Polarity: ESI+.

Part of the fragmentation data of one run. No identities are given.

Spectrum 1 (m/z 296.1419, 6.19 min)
{"peak_list": [[84.044, 0.20], [95.049, 0.07], [120.045, 0.17], [122.060, 0.35], [130.051, 0.16], [135.055, 0.31], [136.062, 1.00], [150.055, 0.42], [151.063, 0.25], [167.083, 0.39], [201.066, 0.17], [233.092, 0.26], [247.072, 0.07], [278.115, 0.10]]}

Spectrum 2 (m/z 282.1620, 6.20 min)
{"peak_list": [[83.059, 0.05], [108.081, 0.05], [116.071, 0.08], [125.072, 0.06], [135.092, 0.32], [136.094, 0.05], [177.103, 1.00], [178.108, 0.13], [180.107, 0.06], [198.122, 0.06], [222.128, 0.09], [240.134, 0.66], [241.139, 0.14], [264.132, 0.05]]}

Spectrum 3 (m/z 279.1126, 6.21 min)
{"peak_list": [[121.028, 0.43], [135.090, 0.25], [136.953, 0.33], [149.023, 0.95], [150.025, 0.46], [150.054, 0.26], [153.956, 0.85], [154.968, 0.25], [158.974, 0.38], [176.984, 1.00], [177.104, 0.51], [201.049, 0.24], [201.053, 0.25], [219.057, 0.42]]}

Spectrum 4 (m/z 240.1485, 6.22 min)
{"peak_list": [[84.045, 0.32], [89.060, 1.00], [90.969, 0.28], [107.070, 0.32], [130.067, 0.32], [151.084, 0.32], [158.979, 0.31], [178.052, 0.30], [180.100, 0.42], [189.093, 0.30], [196.183, 0.30], [204.982, 0.36], [210.101, 0.32], [222.081, 0.30]]}

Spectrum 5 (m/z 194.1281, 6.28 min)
{"peak_list": [[79.054, 0.25], [89.037, 0.15], [103.055, 0.35], [105.071, 0.68], [107.052, 0.65], [132.059, 0.17], [132.953, 0.15], [133.066, 0.73], [135.047, 1.00], [138.070, 0.15], [147.174, 0.16], [148.107, 0.16], [151.017, 0.17], [168.946, 0.41]]}

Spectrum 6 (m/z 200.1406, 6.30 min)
{"peak_list": [[98.062, 0.53], [105.085, 0.29], [114.993, 0.27], [119.972, 0.32], [125.095, 0.43], [126.132, 0.27], [130.089, 0.31], [131.970, 0.31], [137.099, 0.28], [154.123, 1.00], [155.121, 0.27], [159.968, 0.49], [180.074, 0.29], [190.025, 0.28]]}

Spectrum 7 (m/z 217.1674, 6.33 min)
{"peak_list": [[90.949, 0.09], [98.059, 0.30], [112.076, 0.07], [131.055, 0.07], [133.006, 0.07], [154.121, 0.91], [155.127, 0.17], [158.990, 0.08], [176.986, 0.34], [177.065, 0.07], [194.995, 0.10], [200.130, 1.00], [201.079, 0.07], [201.129, 0.23]]}

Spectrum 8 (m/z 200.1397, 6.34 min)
{"peak_list": [[86.976, 0.25], [99.948, 0.23], [117.072, 0.23], [132.997, 0.26], [136.077, 0.38], [137.074, 0.26], [137.968, 0.21], [139.007, 0.23], [143.012, 0.29], [150.953, 0.26], [150.964, 0.21], [159.968, 1.00], [160.952, 0.27], [177.979, 0.23]]}

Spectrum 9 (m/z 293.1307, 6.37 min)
{"peak_list": [[80.949, 0.17], [86.099, 0.26], [91.071, 0.14], [92.016, 0.15], [98.984, 0.14], [121.077, 0.16], [136.077, 0.81], [165.054, 0.26], [180.101, 0.15], [182.084, 1.00], [220.097, 0.20], [221.093, 0.16], [239.082, 0.15], [247.106, 0.51]]}

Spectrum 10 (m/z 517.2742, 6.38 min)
{"peak_list": [[121.076, 0.58], [186.109, 0.09], [187.094, 0.06], [226.149, 0.04], [232.110, 0.18], [233.090, 0.12], [233.108, 0.05], [250.119, 1.00], [250.142, 0.04], [251.125, 0.13], [251.139, 0.05], [268.133, 0.18], [471.077, 0.05], [499.209, 0.04]]}

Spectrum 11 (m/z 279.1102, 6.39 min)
{"peak_list": [[100.968, 0.15], [135.947, 0.27], [136.953, 0.21], [149.023, 1.00], [153.953, 0.15], [158.974, 0.35], [167.035, 0.17], [176.985, 0.52], [194.997, 0.21], [196.003, 0.19], [203.004, 0.28], [204.005, 0.14], [219.058, 0.68], [236.035, 0.18]]}

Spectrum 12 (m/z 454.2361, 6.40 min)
{"peak_list": [[121.075, 0.72], [129.119, 0.12], [144.109, 0.11], [215.057, 0.13], [232.098, 0.32], [250.119, 1.00], [251.116, 0.12], [293.114, 0.19], [325.110, 0.19], [350.073, 0.12], [360.213, 0.12], [393.170, 0.11], [401.666, 0.11], [436.188, 0.11]]}

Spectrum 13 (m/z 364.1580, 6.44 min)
{"peak_list": [[113.017, 0.29], [130.066, 0.23], [131.053, 0.40], [172.077, 1.00], [200.073, 0.28], [201.096, 0.27], [217.097, 0.27], [217.107, 0.44], [218.081, 0.24], [235.109, 0.28], [261.073, 0.35], [261.078, 0.28], [320.143, 0.63], [364.155, 0.29]]}

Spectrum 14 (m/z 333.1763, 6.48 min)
{"peak_list": [[103.041, 0.09], [118.072, 0.13], [145.078, 1.00], [169.079, 0.39], [187.085, 0.39], [189.091, 0.16], [204.116, 0.26], [205.126, 0.14], [219.126, 0.12], [220.101, 0.09], [259.115, 0.08], [265.008, 0.08], [270.126, 0.13], [271.058, 0.08]]}

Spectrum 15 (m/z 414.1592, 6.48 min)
{"peak_list": [[120.065, 0.03], [120.068, 0.04], [136.063, 0.66], [137.063, 0.05], [137.067, 0.05], [162.042, 0.43], [163.046, 0.08], [268.105, 0.04], [281.100, 1.00], [281.132, 0.05], [281.144, 0.03], [281.150, 0.03], [282.102, 0.15], [283.100, 0.03]]}

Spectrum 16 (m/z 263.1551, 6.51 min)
{"peak_list": [[90.944, 0.33], [118.941, 0.33], [123.043, 0.33], [131.975, 0.32], [132.995, 0.33], [141.967, 0.34], [154.081, 1.00], [159.970, 0.74], [177.983, 0.51], [180.076, 0.32], [181.043, 0.32], [187.079, 0.54], [190.023, 0.33], [230.003, 0.40]]}

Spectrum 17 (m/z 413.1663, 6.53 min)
{"peak_list": [[136.061, 0.39], [136.072, 0.22], [146.074, 0.05], [162.041, 0.55], [188.106, 0.14], [196.031, 0.04], [214.094, 0.04], [250.870, 0.04], [268.094, 0.04], [268.109, 0.06], [281.100, 1.00], [281.123, 0.06], [282.098, 0.06], [369.172, 0.04]]}

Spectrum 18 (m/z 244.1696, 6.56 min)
{"peak_list": [[83.049, 0.31], [83.067, 0.07], [85.029, 1.00], [86.028, 0.04], [101.064, 0.18], [118.068, 0.05], [130.048, 0.06], [172.083, 0.03], [184.079, 0.04], [185.082, 0.64], [185.095, 0.10], [186.080, 0.11], [186.084, 0.13], [214.100, 0.05]]}

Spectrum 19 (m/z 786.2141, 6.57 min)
{"peak_list": [[136.063, 0.30], [136.073, 0.07], [250.101, 0.07], [348.071, 1.00], [349.081, 0.18], [359.133, 0.10], [396.097, 0.11], [421.088, 0.11], [439.104, 0.70], [440.100, 0.13], [517.600, 0.08], [573.612, 0.05], [598.073, 0.06], [689.052, 0.08]]}

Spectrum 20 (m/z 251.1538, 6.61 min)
{"peak_list": [[86.061, 0.15], [103.054, 0.36], [107.049, 0.08], [120.081, 0.55], [128.050, 0.16], [131.049, 0.14], [146.060, 0.11], [166.084, 0.11], [170.099, 0.11], [188.108, 0.85], [193.087, 0.09], [204.066, 0.23], [234.111, 1.00], [235.114, 0.33]]}

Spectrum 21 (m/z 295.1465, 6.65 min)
{"peak_list": [[84.044, 0.27], [103.053, 0.20], [120.081, 1.00], [120.104, 0.03], [121.085, 0.09], [130.050, 0.06], [131.050, 0.03], [149.059, 0.06], [166.087, 0.55], [167.091, 0.09], [186.091, 0.16], [232.099, 0.19], [278.100, 0.11], [278.111, 0.08]]}

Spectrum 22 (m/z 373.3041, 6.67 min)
{"peak_list": [[84.081, 0.61], [129.102, 0.57], [129.113, 0.36], [130.046, 0.25], [167.076, 0.32], [180.083, 0.95], [210.092, 0.70], [212.091, 0.30], [225.181, 0.23], [242.096, 0.49], [242.113, 0.32], [242.186, 0.54], [356.156, 1.00], [356.176, 0.44]]}

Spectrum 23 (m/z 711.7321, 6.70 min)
{"peak_list": [[86.096, 0.10], [129.101, 0.13], [157.097, 0.12], [173.129, 1.00], [173.144, 0.15], [201.124, 0.56], [202.126, 0.07], [228.135, 0.28], [244.127, 0.07], [274.101, 0.07], [300.190, 0.11], [357.222, 0.07], [402.195, 0.09], [645.318, 0.13]]}

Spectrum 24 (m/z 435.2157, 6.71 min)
{"peak_list": [[121.075, 0.50], [132.082, 0.94], [158.065, 0.55], [194.989, 0.41], [197.117, 0.39], [233.145, 0.38], [243.122, 0.94], [244.094, 0.65], [255.924, 0.38], [271.111, 1.00], [289.126, 0.45], [316.134, 0.53], [417.162, 0.56], [417.176, 0.76]]}

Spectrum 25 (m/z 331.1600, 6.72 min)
{"peak_list": [[95.062, 0.24], [103.054, 0.23], [107.051, 0.26], [130.047, 0.24], [158.061, 0.24], [185.068, 1.00], [220.076, 0.35], [254.947, 0.24], [270.171, 0.48], [295.043, 0.43], [301.183, 0.24], [313.037, 0.57], [313.072, 0.24], [315.149, 0.27]]}

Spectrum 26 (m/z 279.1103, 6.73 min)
{"peak_list": [[88.969, 0.13], [121.026, 0.22], [136.951, 0.31], [149.024, 1.00], [149.035, 0.20], [150.029, 0.16], [173.049, 0.15], [176.982, 0.22], [177.993, 0.15], [194.993, 0.13], [196.006, 0.19], [219.056, 0.42], [219.086, 0.15], [221.017, 0.14]]}

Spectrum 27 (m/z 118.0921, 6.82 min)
{"peak_list": [[98.984, 0.55], [99.948, 0.75], [105.038, 0.82], [106.947, 0.70], [108.048, 1.00]]}

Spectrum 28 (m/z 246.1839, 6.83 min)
{"peak_list": [[85.028, 1.00], [86.032, 0.07], [144.103, 0.07], [144.117, 0.02], [156.102, 0.04], [187.098, 0.34], [187.134, 0.03], [188.099, 0.10], [188.113, 0.03], [189.101, 0.02]]}

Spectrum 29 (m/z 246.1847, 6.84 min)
{"peak_list": [[85.029, 1.00], [85.066, 0.03], [86.031, 0.05], [144.102, 0.06], [187.097, 0.40], [188.100, 0.06]]}

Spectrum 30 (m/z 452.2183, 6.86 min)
{"peak_list": [[132.070, 0.24], [181.014, 0.25], [202.104, 0.28], [204.090, 0.30], [205.093, 0.42], [224.102, 0.28], [232.099, 0.34], [233.111, 1.00], [236.121, 0.25], [242.086, 0.30], [277.854, 0.26], [282.096, 0.26], [378.180, 0.38], [380.184, 0.30]]}

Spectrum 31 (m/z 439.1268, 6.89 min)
{"peak_list": [[84.048, 0.45], [98.984, 0.56], [120.082, 1.00], [157.077, 0.57], [172.085, 0.85], [198.108, 0.53], [200.118, 0.53], [216.086, 0.55], [217.081, 0.57], [278.143, 0.46], [293.863, 0.45], [359.129, 0.66], [397.086, 0.55], [421.097, 0.88]]}

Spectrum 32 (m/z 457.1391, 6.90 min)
{"peak_list": [[114.091, 0.14], [147.090, 0.15], [148.022, 0.14], [183.080, 0.14], [230.063, 0.15], [232.111, 0.14], [243.092, 0.18], [359.116, 0.15], [359.139, 0.63], [398.145, 0.15], [414.107, 0.15], [437.084, 0.18], [439.102, 1.00], [441.134, 0.14]]}

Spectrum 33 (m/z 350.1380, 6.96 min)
{"peak_list": [[91.055, 0.06], [106.066, 1.00], [107.070, 0.08], [114.001, 0.10], [114.037, 0.09], [118.066, 0.07], [147.028, 0.06], [160.043, 0.33], [164.053, 0.13], [174.056, 0.30], [192.049, 0.54], [193.058, 0.08], [211.071, 0.12], [305.095, 0.09]]}

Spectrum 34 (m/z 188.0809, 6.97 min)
{"peak_list": [[81.070, 0.23], [84.964, 0.21], [89.039, 0.24], [95.046, 0.29], [109.064, 0.23], [114.986, 0.22], [115.054, 0.47], [130.068, 0.30], [131.977, 0.24], [142.064, 0.60], [146.060, 0.22], [165.034, 0.27], [167.009, 0.22], [170.060, 1.00]]}

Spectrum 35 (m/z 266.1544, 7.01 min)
{"peak_list": [[84.079, 0.03], [85.028, 1.00], [86.033, 0.04], [105.033, 0.21], [123.043, 0.05], [144.103, 0.06], [161.096, 0.03], [175.087, 0.03], [179.012, 0.03], [207.065, 0.32], [207.092, 0.05], [207.117, 0.03], [208.068, 0.04], [266.156, 0.07]]}

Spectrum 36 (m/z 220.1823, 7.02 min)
{"peak_list": [[89.942, 0.08], [117.074, 0.12], [118.942, 0.15], [132.993, 0.09], [135.111, 0.09], [136.951, 0.17], [143.071, 0.08], [144.087, 0.08], [148.990, 0.11], [161.097, 1.00], [162.098, 0.17], [176.984, 0.33], [194.994, 0.15], [217.951, 0.08]]}

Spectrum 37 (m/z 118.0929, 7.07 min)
{"peak_list": [[99.969, 0.42], [105.034, 1.00], [105.060, 0.20], [108.037, 0.60], [113.970, 0.58], [114.942, 0.22]]}

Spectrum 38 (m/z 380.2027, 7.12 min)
{"peak_list": [[86.059, 0.66], [116.075, 0.29], [120.077, 0.43], [128.984, 0.52], [188.109, 0.31], [198.074, 0.31], [209.092, 0.41], [233.124, 0.30], [234.119, 1.00], [235.117, 0.39], [251.173, 0.32], [290.099, 0.28], [301.093, 0.44], [315.210, 0.31]]}

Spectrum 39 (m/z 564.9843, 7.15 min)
{"peak_list": [[86.096, 0.34], [110.070, 0.53], [143.118, 0.34], [145.062, 0.41], [153.064, 0.27], [166.063, 0.21], [171.114, 0.25], [171.120, 0.22], [185.130, 0.25], [198.088, 0.76], [216.097, 1.00], [235.118, 0.29], [301.187, 0.68], [329.181, 0.57]]}

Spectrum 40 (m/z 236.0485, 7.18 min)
{"peak_list": [[97.010, 0.47], [106.994, 0.52], [131.976, 0.46], [134.037, 0.30], [134.101, 0.28], [149.053, 0.28], [166.961, 0.30], [175.016, 0.36], [176.982, 1.00], [177.008, 0.45], [192.099, 0.29], [193.027, 0.43], [208.161, 0.34], [234.148, 0.45]]}

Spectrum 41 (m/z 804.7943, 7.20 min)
{"peak_list": [[129.103, 0.74], [183.076, 1.00], [184.075, 0.33], [186.088, 0.46], [216.096, 0.34], [216.132, 0.30], [229.092, 0.33], [313.187, 0.95], [338.186, 0.29], [362.202, 0.92], [362.224, 0.42], [362.230, 0.30], [363.210, 0.34], [366.144, 0.33]]}

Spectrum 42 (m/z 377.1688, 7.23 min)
{"peak_list": [[145.077, 0.09], [170.065, 0.04], [170.074, 0.04], [172.087, 0.76], [173.092, 0.07], [198.065, 0.34], [199.067, 0.06], [200.086, 0.03], [216.078, 0.29], [217.082, 0.08], [235.116, 0.05], [243.088, 1.00], [244.089, 0.15], [359.133, 0.24]]}

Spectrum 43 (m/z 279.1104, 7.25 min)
{"peak_list": [[118.944, 0.19], [135.945, 0.09], [136.953, 0.09], [148.992, 0.12], [149.024, 1.00], [153.949, 0.11], [153.957, 0.12], [158.973, 0.15], [176.985, 0.36], [177.982, 0.11], [177.995, 0.17], [196.003, 0.11], [219.059, 0.13], [279.114, 0.18]]}

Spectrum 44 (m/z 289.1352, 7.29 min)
{"peak_list": [[130.064, 0.12], [155.075, 0.20], [156.076, 0.11], [167.073, 0.18], [168.080, 0.36], [170.097, 0.44], [180.083, 0.40], [181.088, 0.13], [188.073, 0.14], [216.104, 1.00], [217.103, 0.27], [226.084, 0.22], [272.090, 0.28], [273.092, 0.12]]}

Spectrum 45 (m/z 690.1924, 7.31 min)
{"peak_list": [[84.042, 0.45], [129.103, 0.53], [143.115, 0.45], [155.078, 0.44], [158.096, 0.35], [201.086, 1.00], [229.163, 0.31], [244.128, 0.81], [330.678, 0.41], [331.121, 0.45], [384.186, 0.33], [482.062, 0.42], [551.271, 0.35], [686.750, 0.69]]}

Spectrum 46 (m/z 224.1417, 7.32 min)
{"peak_list": [[91.054, 0.50], [91.063, 0.22], [92.058, 0.09], [93.069, 0.47], [119.047, 0.15], [119.066, 0.11], [121.065, 0.38], [121.077, 0.10], [122.065, 0.15], [134.007, 0.08], [165.056, 1.00], [180.077, 0.12], [197.072, 0.07], [204.162, 0.07]]}

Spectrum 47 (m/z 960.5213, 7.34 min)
{"peak_list": [[216.097, 0.27], [258.103, 1.00], [343.200, 0.93], [348.166, 0.30], [416.212, 0.46], [427.226, 0.28], [444.209, 0.30], [498.230, 0.47], [515.248, 0.30], [551.232, 0.42], [683.304, 0.33], [701.313, 0.59], [786.405, 0.38], [814.388, 0.32]]}

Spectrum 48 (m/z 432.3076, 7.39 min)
{"peak_list": [[84.048, 0.06], [89.060, 0.11], [107.051, 0.07], [133.085, 0.39], [177.115, 0.43], [221.128, 0.06], [221.142, 0.12], [266.174, 0.07], [309.185, 0.09], [327.205, 0.09], [371.231, 0.12], [415.255, 1.00], [415.281, 0.10], [423.382, 0.06]]}

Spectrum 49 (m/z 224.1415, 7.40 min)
{"peak_list": [[77.044, 0.10], [79.052, 0.10], [90.905, 0.15], [91.052, 1.00], [93.070, 0.94], [95.089, 0.10], [119.055, 0.09], [120.060, 0.15], [121.069, 0.16], [121.088, 0.09], [163.074, 0.13], [165.051, 0.94], [165.079, 0.17], [166.058, 0.25]]}

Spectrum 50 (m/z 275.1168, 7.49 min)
{"peak_list": [[104.110, 0.21], [121.965, 0.18], [149.984, 0.19], [157.082, 0.33], [174.990, 0.23], [175.086, 0.21], [176.982, 1.00], [185.095, 0.24], [195.001, 0.48], [203.002, 0.48], [231.086, 0.20], [240.066, 0.25], [252.937, 0.21], [253.030, 0.19]]}

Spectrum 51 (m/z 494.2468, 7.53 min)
{"peak_list": [[116.019, 0.20], [133.102, 0.15], [151.112, 0.11], [162.023, 0.60], [169.129, 0.19], [203.078, 0.09], [245.120, 0.25], [262.139, 0.10], [348.150, 0.29], [349.152, 0.12], [365.172, 1.00], [366.182, 0.16], [419.185, 0.33], [449.895, 0.10]]}

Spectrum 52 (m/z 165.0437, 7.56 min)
{"peak_list": [[78.040, 0.24], [91.053, 0.22], [93.057, 0.19], [94.065, 0.42], [103.054, 1.00], [111.095, 0.11], [120.083, 0.69], [121.079, 0.19], [125.002, 0.23], [130.978, 0.19], [134.099, 0.11], [135.053, 0.26], [149.956, 0.18], [156.983, 0.22]]}

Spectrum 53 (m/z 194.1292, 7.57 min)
{"peak_list": [[90.061, 0.05], [93.058, 0.05], [98.065, 0.05], [105.070, 0.21], [106.073, 0.06], [107.051, 0.27], [107.061, 0.06], [133.064, 0.25], [135.045, 1.00], [136.052, 0.05], [138.080, 0.08], [153.006, 0.05], [176.064, 0.06], [178.024, 0.05]]}

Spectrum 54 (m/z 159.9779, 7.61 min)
{"peak_list": [[83.049, 0.71], [88.975, 0.44], [92.051, 0.97], [104.985, 1.00], [116.905, 0.24], [116.974, 0.62], [118.986, 0.29], [120.050, 0.94], [120.961, 0.94], [130.020, 0.38], [133.034, 0.82], [136.952, 0.47], [141.005, 0.26], [157.008, 0.32]]}

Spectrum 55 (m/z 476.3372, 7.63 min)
{"peak_list": [[133.087, 0.33], [177.110, 0.36], [192.063, 0.09], [221.138, 0.12], [232.111, 0.08], [242.081, 0.09], [302.033, 0.08], [311.017, 0.08], [313.847, 0.10], [350.070, 0.09], [386.068, 0.10], [459.281, 1.00], [459.322, 0.19], [460.292, 0.12]]}

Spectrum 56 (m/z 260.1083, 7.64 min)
{"peak_list": [[85.029, 0.20], [141.958, 0.20], [153.960, 0.19], [154.991, 0.13], [160.955, 0.14], [161.012, 0.17], [166.043, 0.13], [170.997, 0.13], [176.985, 1.00], [177.985, 0.29], [179.975, 0.20], [186.988, 0.16], [194.994, 0.25], [226.905, 0.14]]}

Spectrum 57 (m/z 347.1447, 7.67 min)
{"peak_list": [[152.981, 0.25], [167.074, 0.27], [168.078, 0.85], [172.079, 0.27], [177.159, 0.25], [186.086, 0.58], [196.077, 0.45], [228.100, 0.33], [231.113, 1.00], [274.099, 0.43], [274.104, 0.59], [323.662, 0.26], [330.089, 0.31], [330.100, 0.23]]}

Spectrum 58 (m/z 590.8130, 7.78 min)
{"peak_list": [[86.097, 0.77], [136.076, 0.65], [147.060, 0.39], [147.077, 1.00], [173.097, 0.41], [193.098, 0.35], [199.071, 0.36], [216.107, 0.50], [221.088, 0.34], [254.149, 0.40], [421.174, 0.32], [442.157, 0.31], [554.219, 0.31], [578.120, 0.39]]}

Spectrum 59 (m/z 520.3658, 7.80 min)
{"peak_list": [[89.060, 0.11], [91.061, 0.08], [133.085, 0.44], [177.131, 0.09], [197.111, 0.08], [221.172, 0.08], [327.199, 0.08], [371.231, 0.12], [434.999, 0.11], [459.283, 0.08], [475.974, 0.08], [496.841, 0.08], [503.307, 1.00], [504.319, 0.32]]}

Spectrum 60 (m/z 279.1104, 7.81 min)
{"peak_list": [[118.944, 0.15], [132.958, 0.13], [136.953, 0.32], [149.022, 1.00], [150.031, 0.14], [153.955, 0.30], [154.081, 0.18], [176.986, 0.88], [201.043, 0.28], [202.996, 0.21], [205.015, 0.16], [218.082, 0.14], [219.056, 0.66], [236.031, 0.20]]}

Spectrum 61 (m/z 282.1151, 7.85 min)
{"peak_list": [[103.054, 0.30], [120.080, 1.00], [120.101, 0.10], [121.082, 0.14], [149.022, 0.12], [157.067, 0.10], [182.062, 0.16], [190.087, 0.19], [200.070, 0.52], [200.091, 0.10], [218.084, 0.27], [236.093, 0.15], [246.075, 0.11], [280.096, 0.21]]}

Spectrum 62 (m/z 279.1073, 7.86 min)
{"peak_list": [[103.059, 0.18], [120.080, 0.31], [135.946, 0.23], [136.955, 0.16], [149.024, 1.00], [149.036, 0.22], [150.031, 0.16], [153.952, 0.21], [167.038, 0.14], [172.045, 0.12], [176.990, 0.42], [213.088, 0.12], [218.084, 0.17], [219.058, 0.67]]}

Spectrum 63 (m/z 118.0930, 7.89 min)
{"peak_list": [[105.039, 1.00], [108.025, 0.49], [114.047, 0.61]]}

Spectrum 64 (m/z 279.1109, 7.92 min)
{"peak_list": [[145.021, 0.16], [149.024, 1.00], [150.045, 0.14], [153.956, 0.54], [154.076, 0.17], [158.976, 0.19], [171.035, 0.19], [176.986, 0.31], [177.001, 0.22], [178.995, 0.23], [183.032, 0.17], [194.996, 0.21], [202.997, 0.37], [219.065, 0.21]]}

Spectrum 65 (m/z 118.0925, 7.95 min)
{"peak_list": [[71.572, 0.02], [84.302, 0.03], [90.948, 0.04], [95.512, 0.10], [96.043, 0.10], [96.531, 0.12], [98.218, 0.05], [98.516, 0.06], [106.661, 0.02], [118.089, 1.00]]}

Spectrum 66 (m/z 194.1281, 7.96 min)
{"peak_list": [[90.046, 0.15], [90.916, 0.08], [91.055, 0.17], [105.067, 0.14], [107.050, 0.24], [123.092, 0.06], [125.967, 0.07], [131.955, 0.06], [133.065, 0.34], [135.044, 1.00], [149.961, 0.08], [168.063, 0.09], [188.921, 0.06], [194.124, 0.11]]}

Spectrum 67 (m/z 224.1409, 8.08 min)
{"peak_list": [[81.037, 0.08], [91.054, 0.80], [91.061, 0.31], [93.071, 0.37], [103.054, 0.12], [105.046, 0.08], [111.083, 0.08], [119.050, 0.09], [121.066, 0.33], [122.072, 0.21], [149.024, 0.12], [163.037, 0.09], [165.056, 1.00], [165.072, 0.20]]}

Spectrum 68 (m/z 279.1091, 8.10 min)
{"peak_list": [[128.063, 0.10], [130.981, 0.11], [134.972, 0.10], [148.991, 0.23], [149.023, 1.00], [150.028, 0.11], [153.957, 0.30], [154.077, 0.10], [173.051, 0.10], [176.986, 0.34], [177.003, 0.11], [201.046, 0.22], [219.059, 0.18], [238.053, 0.11]]}

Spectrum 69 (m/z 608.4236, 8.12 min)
{"peak_list": [[89.062, 0.30], [133.086, 0.50], [167.084, 0.29], [168.065, 0.29], [271.080, 0.32], [305.176, 0.30], [380.104, 0.35], [450.056, 0.29], [535.917, 0.32], [587.265, 0.61], [591.334, 0.46], [591.351, 1.00], [591.381, 0.55], [592.371, 0.38]]}

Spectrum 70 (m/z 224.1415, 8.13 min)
{"peak_list": [[77.038, 0.13], [91.054, 0.41], [92.061, 0.11], [93.070, 0.53], [118.063, 0.07], [119.053, 0.13], [121.056, 0.07], [121.065, 0.22], [149.021, 0.13], [163.035, 0.12], [165.057, 1.00], [166.058, 0.09], [166.090, 0.07], [192.995, 0.07]]}

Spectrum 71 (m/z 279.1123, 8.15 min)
{"peak_list": [[118.944, 0.16], [131.049, 0.21], [135.945, 0.29], [136.952, 0.15], [149.024, 1.00], [153.956, 0.29], [160.987, 0.14], [176.984, 0.77], [178.999, 0.16], [194.997, 0.18], [201.045, 0.21], [219.057, 0.37], [219.070, 0.32], [236.039, 0.16]]}

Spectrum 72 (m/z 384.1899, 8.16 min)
{"peak_list": [[84.044, 0.04], [92.049, 0.04], [117.044, 0.04], [130.049, 0.06], [134.072, 0.03], [135.079, 0.05], [147.076, 0.05], [182.085, 0.05], [183.093, 0.10], [210.102, 0.09], [211.088, 0.11], [238.098, 1.00], [239.105, 0.22], [254.117, 0.03]]}

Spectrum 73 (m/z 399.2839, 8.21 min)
{"peak_list": [[108.044, 0.21], [135.051, 0.19], [137.072, 0.25], [168.080, 0.21], [184.074, 1.00], [246.089, 0.24], [248.096, 0.19], [254.091, 0.20], [255.078, 0.40], [264.095, 0.33], [266.102, 0.20], [266.116, 0.79], [269.110, 0.23], [380.141, 0.22]]}

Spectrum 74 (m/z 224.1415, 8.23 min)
{"peak_list": [[77.041, 0.18], [91.053, 0.29], [91.060, 0.14], [92.058, 0.10], [93.069, 1.00], [95.052, 0.10], [107.050, 0.29], [119.046, 0.17], [119.049, 0.24], [120.044, 0.12], [121.068, 0.55], [165.046, 0.22], [165.055, 0.64], [166.060, 0.16]]}

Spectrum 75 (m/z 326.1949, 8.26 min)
{"peak_list": [[105.034, 0.17], [120.079, 0.22], [130.068, 0.16], [147.101, 0.14], [154.091, 0.14], [177.043, 0.14], [221.097, 0.28], [233.134, 0.14], [235.117, 0.15], [249.093, 1.00], [250.091, 0.53], [258.159, 0.15], [265.095, 0.22], [268.106, 0.14]]}

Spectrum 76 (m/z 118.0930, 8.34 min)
{"peak_list": [[86.991, 0.72], [105.034, 1.00]]}

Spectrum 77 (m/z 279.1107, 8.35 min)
{"peak_list": [[95.001, 0.13], [121.029, 0.22], [135.950, 0.16], [136.960, 0.15], [149.023, 1.00], [150.029, 0.27], [153.955, 0.20], [158.977, 0.18], [173.052, 0.14], [176.984, 0.58], [179.001, 0.11], [201.051, 0.16], [202.990, 0.12], [219.057, 0.61]]}

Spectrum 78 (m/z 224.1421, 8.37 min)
{"peak_list": [[77.038, 0.13], [89.039, 0.06], [91.055, 0.82], [92.058, 0.10], [93.069, 0.72], [102.043, 0.06], [103.051, 0.10], [119.048, 0.10], [121.064, 0.51], [122.065, 0.07], [165.056, 1.00], [166.060, 0.16], [166.063, 0.23], [178.123, 0.08]]}

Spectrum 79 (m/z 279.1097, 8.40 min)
{"peak_list": [[118.942, 0.21], [132.972, 0.20], [135.944, 0.24], [148.989, 0.18], [149.023, 1.00], [149.039, 0.20], [153.954, 0.48], [158.976, 0.62], [167.028, 0.18], [176.985, 0.75], [179.002, 0.31], [183.034, 0.27], [194.998, 0.21], [219.060, 0.47]]}

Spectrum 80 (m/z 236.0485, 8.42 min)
{"peak_list": [[106.993, 0.16], [125.001, 0.72], [130.048, 0.30], [131.072, 0.18], [147.930, 0.19], [149.014, 0.19], [153.006, 0.18], [174.091, 1.00], [174.126, 0.16], [177.051, 0.18], [193.034, 0.42], [212.965, 0.21], [225.896, 0.17], [234.088, 0.17]]}

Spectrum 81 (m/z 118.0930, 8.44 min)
{"peak_list": [[84.039, 0.61], [91.109, 0.34], [96.016, 1.00], [105.040, 0.79], [113.964, 0.58]]}

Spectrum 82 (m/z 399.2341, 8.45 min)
{"peak_list": [[104.109, 0.15], [124.998, 0.28], [168.080, 0.20], [169.068, 0.14], [184.074, 1.00], [184.093, 0.17], [201.090, 0.16], [330.823, 0.11], [367.202, 0.16], [368.209, 0.11], [368.735, 0.11], [369.215, 0.13], [377.218, 0.24], [377.715, 0.23]]}

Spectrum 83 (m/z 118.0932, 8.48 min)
{"peak_list": [[91.058, 0.45], [97.023, 0.18], [97.081, 0.16], [98.990, 0.39], [101.093, 0.15], [104.123, 0.24], [105.038, 1.00], [106.037, 0.46], [113.969, 0.90], [114.039, 0.46]]}

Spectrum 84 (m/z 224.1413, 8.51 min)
{"peak_list": [[79.054, 0.09], [91.054, 0.37], [91.065, 0.15], [93.070, 1.00], [94.073, 0.10], [103.053, 0.15], [107.048, 0.11], [118.043, 0.11], [119.047, 0.28], [121.065, 0.46], [163.036, 0.12], [165.060, 0.76], [165.133, 0.11], [166.060, 0.28]]}

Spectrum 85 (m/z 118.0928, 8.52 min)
{"peak_list": [[87.920, 0.58], [99.948, 0.58], [105.038, 1.00], [111.133, 0.32]]}

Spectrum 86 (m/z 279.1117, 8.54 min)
{"peak_list": [[90.947, 0.13], [131.975, 0.12], [132.995, 0.13], [136.954, 0.24], [148.990, 0.18], [149.014, 0.15], [149.025, 1.00], [150.024, 0.12], [153.956, 0.13], [176.986, 0.48], [177.981, 0.23], [201.046, 0.14], [202.998, 0.18], [219.058, 0.56]]}

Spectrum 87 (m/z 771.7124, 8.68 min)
{"peak_list": [[129.101, 0.46], [149.074, 0.32], [187.142, 0.29], [188.146, 0.33], [218.150, 1.00], [218.184, 0.38], [243.131, 0.53], [260.109, 0.35], [317.217, 0.26], [356.165, 0.30], [373.195, 0.32], [546.305, 0.31], [678.369, 0.32], [760.410, 0.34]]}

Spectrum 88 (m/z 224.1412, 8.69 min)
{"peak_list": [[79.053, 0.18], [91.055, 0.99], [92.059, 0.19], [93.070, 0.93], [103.058, 0.14], [119.048, 0.20], [121.064, 0.63], [121.073, 0.13], [163.039, 0.15], [165.023, 0.13], [165.057, 1.00], [165.071, 0.31], [166.059, 0.14], [167.061, 0.22]]}

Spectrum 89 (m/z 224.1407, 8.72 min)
{"peak_list": [[77.037, 0.20], [79.054, 0.17], [91.056, 0.67], [92.057, 0.12], [93.070, 1.00], [95.082, 0.08], [108.060, 0.09], [121.066, 0.47], [121.088, 0.11], [122.067, 0.10], [154.944, 0.08], [163.040, 0.10], [165.056, 0.86], [165.077, 0.13]]}

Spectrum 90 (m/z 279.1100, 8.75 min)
{"peak_list": [[90.949, 0.20], [105.031, 0.23], [118.940, 0.24], [121.027, 0.22], [136.952, 0.29], [149.024, 1.00], [153.071, 0.24], [153.956, 0.39], [154.959, 0.22], [154.962, 0.40], [154.965, 0.28], [158.976, 0.35], [176.987, 0.44], [219.056, 0.73]]}

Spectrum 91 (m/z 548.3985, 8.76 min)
{"peak_list": [[86.096, 0.06], [99.045, 0.07], [99.082, 0.08], [133.086, 0.15], [195.119, 0.06], [232.169, 0.07], [285.974, 0.06], [293.213, 0.07], [317.086, 0.07], [460.052, 0.06], [520.071, 0.08], [531.337, 1.00], [532.342, 0.27], [532.441, 0.07]]}
